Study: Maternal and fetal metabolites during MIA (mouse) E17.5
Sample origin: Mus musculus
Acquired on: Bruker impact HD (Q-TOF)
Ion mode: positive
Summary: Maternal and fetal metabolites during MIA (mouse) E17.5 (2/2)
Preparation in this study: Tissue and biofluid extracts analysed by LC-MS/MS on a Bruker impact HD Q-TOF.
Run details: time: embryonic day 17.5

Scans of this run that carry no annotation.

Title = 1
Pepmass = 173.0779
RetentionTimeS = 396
# mz	RelativeIntensity %
173.0769	100
154.0293	6
151.9373	5
142.9655	5
133.9248	8
132.9842	6
131.9308	7
130.0626	7
130.0171	8
128.9529	7

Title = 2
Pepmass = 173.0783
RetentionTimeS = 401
# mz	RelativeIntensity %
173.0794	100
169.9485	6
142.9670	8
131.9533	6
131.9267	7
127.9841	7
126.9713	13
90.9806	7

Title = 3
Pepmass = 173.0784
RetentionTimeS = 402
# mz	RelativeIntensity %
173.0774	100
153.9592	7
146.9718	8
131.9615	7
130.9651	12
115.0526	9
112.0749	7

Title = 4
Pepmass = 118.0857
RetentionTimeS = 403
# mz	RelativeIntensity %
118.0843	100
104.9392	10

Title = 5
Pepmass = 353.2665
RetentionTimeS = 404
# mz	RelativeIntensity %
353.2628	100
351.1771	8
330.1878	11
329.1985	13
329.1638	32
328.1389	9
312.1578	10
311.1928	9
311.1045	8
260.8712	7
241.0721	8
229.0400	8
227.0096	10
215.0356	9
195.1379	8
189.0040	16
186.9770	11
174.9879	15
167.0106	11
162.9054	8
141.0066	8
99.0612	13

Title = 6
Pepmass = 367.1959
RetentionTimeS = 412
# mz	RelativeIntensity %
367.1928	100
365.2404	5
365.1412	11
341.2300	5
329.2784	6
329.2370	15
329.2073	4
319.1640	5
309.2653	5
280.1199	4
271.0976	4
259.1152	5
249.0791	4
195.0703	5
187.1451	5
184.1046	6
164.0425	5
153.0222	4
148.1136	5
135.0997	4
132.9781	4
109.1024	4

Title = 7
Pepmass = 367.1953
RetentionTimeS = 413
# mz	RelativeIntensity %
367.1929	100
365.1903	10
365.1249	9
329.2398	10
323.2051	7
301.1001	7
287.0611	5
241.8533	9
240.1020	6
235.1732	7
223.0473	7
217.0829	5
209.0435	8
207.1122	6
191.0360	6
175.0282	11
159.1145	5
157.0363	7
154.9690	5
133.0270	8
131.0860	7
99.0775	6

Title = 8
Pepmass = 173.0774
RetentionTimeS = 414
# mz	RelativeIntensity %
173.0785	100
168.9096	7
165.9709	7
158.2045	4
157.9799	5
155.9746	11
153.9740	6
149.9629	6
141.9857	5
133.9564	9
132.0826	6
114.1001	10
103.9616	6

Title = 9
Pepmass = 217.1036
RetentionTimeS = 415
# mz	RelativeIntensity %
217.1024	100
197.0548	8
192.9663	5
190.9786	6
176.9534	7
174.9588	6
152.9368	6
135.9225	5
133.9698	10
133.9276	16
133.0618	9
80.9454	5

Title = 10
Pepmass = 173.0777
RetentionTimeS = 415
# mz	RelativeIntensity %
173.0773	100
149.9440	6
149.9305	6
148.9775	14
148.9396	9
144.9790	7
143.9756	6
138.9677	12
132.9296	6
132.1039	8
116.0764	10

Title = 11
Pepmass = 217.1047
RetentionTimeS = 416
# mz	RelativeIntensity %
217.1035	100
194.9578	5
192.9098	5
187.0738	9
184.9994	10
153.9379	11
136.0923	5
135.9265	6
133.9286	21
125.0230	5

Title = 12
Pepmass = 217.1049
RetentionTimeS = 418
# mz	RelativeIntensity %
217.1049	100
197.0844	13
178.0102	7
174.9707	7
173.1287	8
163.9900	9
139.9666	9
135.9297	10

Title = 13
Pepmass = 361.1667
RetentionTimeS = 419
# mz	RelativeIntensity %
361.1645	100
359.1682	35
265.0691	9
263.0510	12
241.0374	11
235.0315	9
229.0276	9
223.0269	12
217.0289	9
207.0658	13
205.0263	10
203.0186	13
201.0086	10
185.0076	11
182.9944	11
177.0162	10
169.0151	19
167.0033	16
154.9958	10
152.9959	12
140.9835	10
130.9974	14

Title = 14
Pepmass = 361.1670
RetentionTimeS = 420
# mz	RelativeIntensity %
361.1644	100
359.1672	36
281.0704	18
241.0387	21
235.0261	18
231.0350	23
229.0362	17
225.0394	27
222.9946	16
207.0100	17
203.0160	15
189.0075	30
187.0146	19
185.0093	20
181.0165	23
176.9803	16
170.9973	15
169.0145	39
167.0100	40
154.9913	15
142.9992	19
140.9842	16

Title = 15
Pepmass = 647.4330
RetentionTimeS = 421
# mz	RelativeIntensity %
647.4424	3
644.2726	2
613.8103	2
563.1266	2
362.2121	11
361.2036	60
345.2110	2
344.1949	22
343.1935	100
269.1084	2
223.0757	2

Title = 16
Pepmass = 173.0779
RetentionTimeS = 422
# mz	RelativeIntensity %
173.0788	100
169.0574	5
149.9742	9
149.9359	16
139.0020	5
128.1060	14
125.9667	12

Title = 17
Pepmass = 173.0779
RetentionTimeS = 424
# mz	RelativeIntensity %
173.0782	100
155.9731	9
149.9617	5
131.9267	9
113.9354	7
86.0794	6

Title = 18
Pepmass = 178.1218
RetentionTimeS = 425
# mz	RelativeIntensity %
178.1245	100
153.9538	5
135.9300	10
119.0498	14
88.9673	6
76.0459	7

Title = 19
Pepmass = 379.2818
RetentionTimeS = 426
# mz	RelativeIntensity %
379.2834	100
377.1786	7
355.2259	6
351.9164	7
339.1456	4
337.2095	10
336.3637	6
324.8257	6
317.1207	5
315.8478	5
315.1910	6
266.8429	5
246.0383	6
239.1400	4
229.0306	5
224.0270	4
219.0051	3
185.1336	6
181.9964	3
167.0204	3
144.0973	5
99.1153	7

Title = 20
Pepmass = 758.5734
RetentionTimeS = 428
# mz	RelativeIntensity %
758.5718	54
755.5446	2
274.0897	2
264.2668	2
185.0751	3
184.0731	100
149.1312	2

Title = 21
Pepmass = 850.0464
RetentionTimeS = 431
# mz	RelativeIntensity %
850.0411	30
841.5470	5
809.0090	13
807.9946	100
784.5152	5
735.5656	5
675.9887	8
563.9611	5
536.9841	5
522.9982	5
503.3665	5
477.1927	5
432.9552	5
395.7617	6
329.9741	5
279.8011	9
275.9693	5
247.9904	6
237.2195	5
223.0190	5
200.0026	5
184.0732	6

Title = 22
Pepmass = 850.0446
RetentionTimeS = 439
# mz	RelativeIntensity %
850.0425	28
809.0036	12
807.9929	100
807.8749	4
754.3332	5
753.0327	6
675.9846	10
655.9530	4
617.9398	4
503.3635	4
501.8441	4
452.0326	6
391.9498	6
356.9334	5
342.0612	5
339.9513	5
335.1336	4
265.2751	4
244.8689	4
228.9325	4
175.0023	7
152.9979	5

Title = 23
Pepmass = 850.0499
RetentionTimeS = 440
# mz	RelativeIntensity %
850.0592	56
825.0797	10
816.4000	9
809.0093	15
808.0000	100
778.0344	11
773.5221	11
763.8964	13
695.9870	9
675.9804	15
618.2706	9
583.9946	10
583.7856	8
547.3450	8
440.7409	8
425.2951	8
378.1200	10
325.0115	7
292.9983	8
152.0240	14
141.0715	9
87.0421	15

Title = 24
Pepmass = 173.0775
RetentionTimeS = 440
# mz	RelativeIntensity %
173.0792	100
155.0711	12
154.9657	5
153.9629	7
151.8313	5
149.9640	7
143.8450	8
128.1051	10
127.8937	5
85.0638	7
83.0851	7

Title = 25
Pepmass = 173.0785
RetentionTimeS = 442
# mz	RelativeIntensity %
173.0775	100
167.9405	5
153.9612	7
151.9388	12
149.9359	5
133.9664	9
130.9652	10
123.9667	9
122.0178	7
114.0568	7

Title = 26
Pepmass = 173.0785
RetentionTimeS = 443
# mz	RelativeIntensity %
173.0769	100
156.1647	8
155.9769	15
154.9619	11
149.9616	13
133.9718	7
131.9473	9
129.0604	6
128.1062	7
116.0778	7
114.0899	7

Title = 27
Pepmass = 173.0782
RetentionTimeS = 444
# mz	RelativeIntensity %
173.0779	100
168.9770	6
157.9540	7
155.9684	14
154.9561	6
151.0727	8
150.9439	5
149.9376	6
148.9830	5
137.9612	9
130.9527	10
130.0897	9
127.9374	5
125.9617	5
82.0274	10

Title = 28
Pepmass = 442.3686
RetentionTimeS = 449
# mz	RelativeIntensity %
442.3695	100
424.3924	7
404.0771	4
401.3090	4
400.3611	8
374.2575	4
365.3205	13
357.1954	6
311.0273	6
271.0967	5
253.1986	6
231.1706	4
213.1645	10
199.1491	11
185.0704	5
175.1091	5
173.1327	6
151.1457	4
147.1133	5
137.0500	6
133.1022	12
131.0881	4

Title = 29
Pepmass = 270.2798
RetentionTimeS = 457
# mz	RelativeIntensity %
270.2780	100
254.9971	5
121.1039	9
119.0817	4
85.1038	6

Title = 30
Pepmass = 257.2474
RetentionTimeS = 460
# mz	RelativeIntensity %
257.2485	100
242.1045	5
239.1471	5
236.1450	12
235.8951	6
214.9870	8
208.9845	4
190.0009	5
177.9842	5
151.1467	4
142.0023	5
139.1123	7
121.0816	7
117.0893	6
116.9731	4
115.0732	5
103.0814	5
97.0984	4
89.0575	16
83.0840	14
83.0489	6
76.0471	5

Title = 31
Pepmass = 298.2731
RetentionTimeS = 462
# mz	RelativeIntensity %
296.0517	3
276.2618	3
275.2542	22
272.7855	3
259.2545	3
258.2502	19
257.2501	100
240.2406	11
239.2378	46
239.2039	3
135.1155	4
131.1047	3
125.1359	4
123.1160	4
117.0883	3
110.1032	3
103.0751	5
101.0594	3
97.0974	4
95.0860	8
85.1000	8
83.0866	6

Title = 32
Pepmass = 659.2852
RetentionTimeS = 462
# mz	RelativeIntensity %
659.2859	100
657.2251	1
639.3083	5
621.1835	2
616.0969	1
583.2469	2
582.7778	1
541.4728	1
489.0361	1
483.1730	2
464.9957	1
422.3540	4
401.2255	3
391.1612	2
390.2070	1
337.0237	3
316.0450	1
294.0439	1
266.9828	1
227.0596	1
184.0661	2
148.1238	2

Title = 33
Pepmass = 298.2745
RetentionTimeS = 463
# mz	RelativeIntensity %
292.9033	3
276.2653	3
275.2562	19
258.2511	24
258.2167	3
257.2483	100
256.7921	4
245.1581	3
240.2391	6
239.2386	49
239.2091	2
222.2278	4
217.0168	3
187.1632	4
139.1087	3
125.0971	4
115.9585	3
103.0716	3
101.0599	4
99.9849	3
95.0888	7
89.0578	7

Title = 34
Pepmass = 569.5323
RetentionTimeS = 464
# mz	RelativeIntensity %
569.5367	100
550.6961	5
549.5061	7
538.5068	5
449.7176	5
424.0871	6
414.1468	7
331.2632	6
317.2539	8
311.1315	7
284.2984	5
265.2305	4
240.9115	5
233.0779	6
184.0743	5
125.0955	7
123.1158	6
117.9597	6
117.0703	5
115.9673	6
99.0242	6
95.0759	5

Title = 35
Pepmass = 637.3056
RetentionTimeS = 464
# mz	RelativeIntensity %
637.3053	100
633.9285	3
619.8351	3
582.2450	17
581.2416	47
557.7585	3
552.4370	6
526.8646	3
525.1769	9
465.0529	4
427.6707	3
413.0487	3
393.0862	21
383.2357	3
365.3008	9
338.0264	7
337.0212	21
307.0086	3
227.0460	4
137.1409	3
133.0842	6
79.0653	3

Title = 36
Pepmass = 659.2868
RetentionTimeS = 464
# mz	RelativeIntensity %
659.2892	100
657.4495	10
647.8209	8
634.5522	7
625.0383	11
619.3388	7
613.0355	10
571.4648	8
492.8137	11
479.3370	15
478.3168	14
476.3074	8
442.2765	9
413.3468	8
393.1151	7
393.0852	7
388.2191	7
303.7555	9
301.1810	8
292.1092	10
184.0579	8
177.1132	7

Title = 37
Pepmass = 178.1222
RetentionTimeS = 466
# mz	RelativeIntensity %
178.1204	100
143.0835	11
135.9246	7
119.0480	17
110.8434	5
91.0516	9

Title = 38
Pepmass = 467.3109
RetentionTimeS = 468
# mz	RelativeIntensity %
465.2478	9
449.3040	38
449.2676	16
447.2820	9
443.1490	9
426.9255	11
367.1798	9
359.1720	8
342.3129	28
341.3044	100
316.8411	13
312.8810	11
299.0278	10
267.2657	12
201.0560	21
199.0186	8
183.2140	11
183.0409	67
156.0712	13
155.0007	9
127.0139	8
98.9714	10

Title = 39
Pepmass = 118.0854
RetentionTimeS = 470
# mz	RelativeIntensity %
118.0851	100
115.9622	6
98.9839	9
98.8949	10
94.9458	15
92.9485	10
88.9496	15
76.9327	10

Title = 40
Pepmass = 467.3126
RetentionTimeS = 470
# mz	RelativeIntensity %
465.1127	10
464.2891	10
450.2993	18
449.3050	79
449.2082	17
412.2203	10
407.2390	10
363.2257	21
355.2318	13
354.0818	10
342.3122	47
341.3018	100
268.9942	10
254.8706	11
223.2439	10
201.0515	37
190.0630	8
184.0433	20
183.0411	47
155.0094	23
98.9832	15
83.0847	13

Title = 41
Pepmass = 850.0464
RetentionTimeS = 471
# mz	RelativeIntensity %
850.0466	40
847.4573	5
846.5183	4
832.4499	6
811.5949	5
809.0054	12
807.9996	100
806.1082	4
675.9755	5
563.9575	9
542.2392	9
511.2870	4
506.8982	5
418.0566	5
407.0183	4
386.2853	6
322.1707	4
308.1931	4
248.9206	7
220.2199	4
184.0722	6
115.8374	6

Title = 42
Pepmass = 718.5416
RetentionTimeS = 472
# mz	RelativeIntensity %
718.5433	48
697.9015	13
669.2014	7
627.6860	7
579.5259	16
578.5266	28
577.5273	100
554.9295	8
521.5010	8
361.7575	7
311.2768	13
308.2949	7
292.1076	9
281.2640	12
274.0900	14
265.2503	7
264.2638	11
229.1463	8
184.0724	64
146.0939	7
123.1149	7
89.0613	9

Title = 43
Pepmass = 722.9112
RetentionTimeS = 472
# mz	RelativeIntensity %
720.5378	22
719.5513	19
719.4609	11
717.9195	21
686.4071	13
578.5222	70
538.5144	13
521.5079	12
520.5114	28
502.5000	17
482.3311	12
460.9723	16
454.1621	14
292.1023	44
282.2793	9
274.0890	100
264.2674	49
252.2628	16
227.1394	11
184.0688	59
182.0441	17
137.1317	9

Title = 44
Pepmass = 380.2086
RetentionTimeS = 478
# mz	RelativeIntensity %
380.2080	18
378.3057	14
378.2450	34
361.1580	13
359.1928	38
358.1906	20
357.1934	88
355.1881	26
339.1873	100
339.1442	14
243.0809	14
233.0251	15
223.1026	15
199.0226	14
199.0027	13
189.0029	59
181.0238	14
175.9914	12
174.9940	24
169.0148	28
167.0188	26
155.0334	13

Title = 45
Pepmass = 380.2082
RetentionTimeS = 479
# mz	RelativeIntensity %
378.2496	24
360.1818	16
359.1908	26
358.1916	15
357.1956	100
355.1971	24
340.1529	14
339.1800	77
337.1658	34
247.0724	15
227.0345	14
223.1676	14
213.0398	22
213.0168	17
203.0217	59
189.0047	35
185.0079	16
174.9900	29
169.0175	17
157.1046	16
142.9970	14
131.0002	15

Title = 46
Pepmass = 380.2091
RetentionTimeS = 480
# mz	RelativeIntensity %
380.2058	13
378.2448	9
359.1922	26
357.1920	100
355.2030	15
345.9148	9
339.1852	30
255.0899	16
239.0396	10
235.0558	11
231.0418	9
203.0216	16
199.0635	9
199.0287	21
191.0051	31
189.0082	17
185.0055	31
179.0861	13
150.9746	10
140.9827	14
131.0034	14
84.0803	10

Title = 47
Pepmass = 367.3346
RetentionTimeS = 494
# mz	RelativeIntensity %
367.3320	100
365.2350	8
365.1891	10
352.3503	9
337.3853	8
284.8090	7
249.8660	9
241.2032	12
219.2038	14
189.1618	9
165.0876	7
159.1206	7
159.1001	11
147.1111	8
145.0990	19
133.0980	9
119.0835	8
117.0729	6
101.0722	7
100.0751	8
93.8653	8
81.0685	9

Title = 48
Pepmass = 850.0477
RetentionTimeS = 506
# mz	RelativeIntensity %
850.0422	29
848.4896	6
808.9966	23
807.9966	100
807.9161	8
770.1744	7
747.4521	7
716.8630	7
695.9696	6
676.9905	10
675.9822	9
540.5229	5
399.0319	6
398.1767	8
392.3078	6
344.7666	7
305.9771	12
299.9219	5
283.9987	11
254.9625	5
245.9355	12
121.0998	5

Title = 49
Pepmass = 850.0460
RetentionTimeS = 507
# mz	RelativeIntensity %
850.0444	46
834.6048	6
808.9906	14
808.0029	100
707.0793	6
693.9860	8
675.9694	14
515.9583	6
478.3260	6
427.0341	9
415.9402	7
348.9832	6
319.9401	8
305.9795	9
303.9786	7
299.9261	7
297.2910	7
204.0805	8
202.1667	6
184.0708	10
171.0852	6
155.0833	7

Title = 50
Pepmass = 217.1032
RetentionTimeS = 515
# mz	RelativeIntensity %
217.1056	100
198.1825	12
176.9554	15
175.1067	6
153.9468	12
151.9318	12
135.9288	9
133.9270	8
132.9862	19
126.9507	9
116.0452	8
101.0683	11
80.9473	9

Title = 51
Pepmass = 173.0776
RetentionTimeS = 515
# mz	RelativeIntensity %
173.0772	100
149.9549	13
149.9411	13
130.9269	11
112.9551	5
109.9677	11

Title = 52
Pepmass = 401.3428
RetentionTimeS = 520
# mz	RelativeIntensity %
401.3429	100
399.2638	8
386.9965	7
383.3234	12
365.3181	6
346.1913	8
339.2193	7
317.2777	9
285.2632	9
275.1075	7
271.2496	9
251.0417	7
224.1535	13
217.1617	6
182.1108	8
174.0215	6
173.1243	9
162.9018	7
155.0832	8
115.9638	9
83.0811	8
80.9477	8

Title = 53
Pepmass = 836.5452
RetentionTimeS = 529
# mz	RelativeIntensity %
836.5483	50
834.6049	16
834.5317	15
819.9270	5
808.0143	5
775.5712	5
714.7697	5
655.5687	7
654.5566	12
653.5463	28
652.5391	47
651.5356	100
651.4207	5
650.5190	7
649.5142	8
450.2987	5
385.2552	5
341.3062	8
303.2801	5
184.0709	52
171.1209	7
146.9856	5

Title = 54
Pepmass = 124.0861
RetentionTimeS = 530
# mz	RelativeIntensity %
124.0874	100
116.9707	10

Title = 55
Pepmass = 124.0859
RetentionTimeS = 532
# mz	RelativeIntensity %
124.0871	100
115.9596	5
83.0599	7

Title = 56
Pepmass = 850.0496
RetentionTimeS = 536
# mz	RelativeIntensity %
850.0486	41
846.4617	7
810.0220	7
808.9983	24
807.9996	100
807.9126	5
784.0975	5
675.9879	15
523.9575	5
385.3432	5
345.8482	5
339.3020	6
335.9525	5
241.9739	6
236.0244	6
232.9076	6
230.9509	5
228.9271	6
227.8352	6
225.1227	9
184.0755	8
146.9076	6

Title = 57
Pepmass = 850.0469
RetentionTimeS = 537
# mz	RelativeIntensity %
850.0453	51
847.5496	9
846.7122	9
810.0428	10
809.0028	34
807.9946	100
789.0080	8
677.2466	7
675.9753	11
666.6566	9
655.9775	8
507.4679	9
424.6543	8
390.3127	10
339.9541	16
319.9271	14
300.2642	7
285.0014	10
284.8593	8
197.0776	8
185.1143	7
167.9388	8

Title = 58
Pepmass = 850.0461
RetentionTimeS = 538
# mz	RelativeIntensity %
850.0508	34
846.5764	7
832.4080	4
811.1738	4
809.0201	15
807.9988	100
675.9645	11
544.9720	5
447.3404	5
379.1135	5
329.1453	5
303.9548	5
289.9861	4
272.1063	5
210.9450	4
210.9222	6
203.1293	4
184.8888	5
184.0728	10
175.9939	8
173.9924	7
124.9989	6

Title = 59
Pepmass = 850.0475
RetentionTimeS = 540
# mz	RelativeIntensity %
850.0430	42
833.0137	10
830.5598	7
809.0206	25
808.0010	100
675.9832	12
665.5225	8
579.5154	6
552.2177	7
549.8541	6
543.9905	7
481.3528	6
451.9487	15
441.2505	7
329.2367	6
305.9815	6
236.9626	13
204.9213	6
202.1634	6
191.1609	6
185.1308	6
184.0713	33

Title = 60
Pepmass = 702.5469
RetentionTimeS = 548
# mz	RelativeIntensity %
702.5370	44
700.5013	19
699.5067	5
699.4705	5
699.4164	4
561.5258	10
462.2937	4
444.8001	4
392.2988	5
391.2964	4
390.2766	12
364.2654	6
346.7889	4
339.2860	9
314.2765	8
313.2796	16
308.2923	6
237.1153	5
185.0800	5
184.0724	100
180.0467	4
97.1065	5
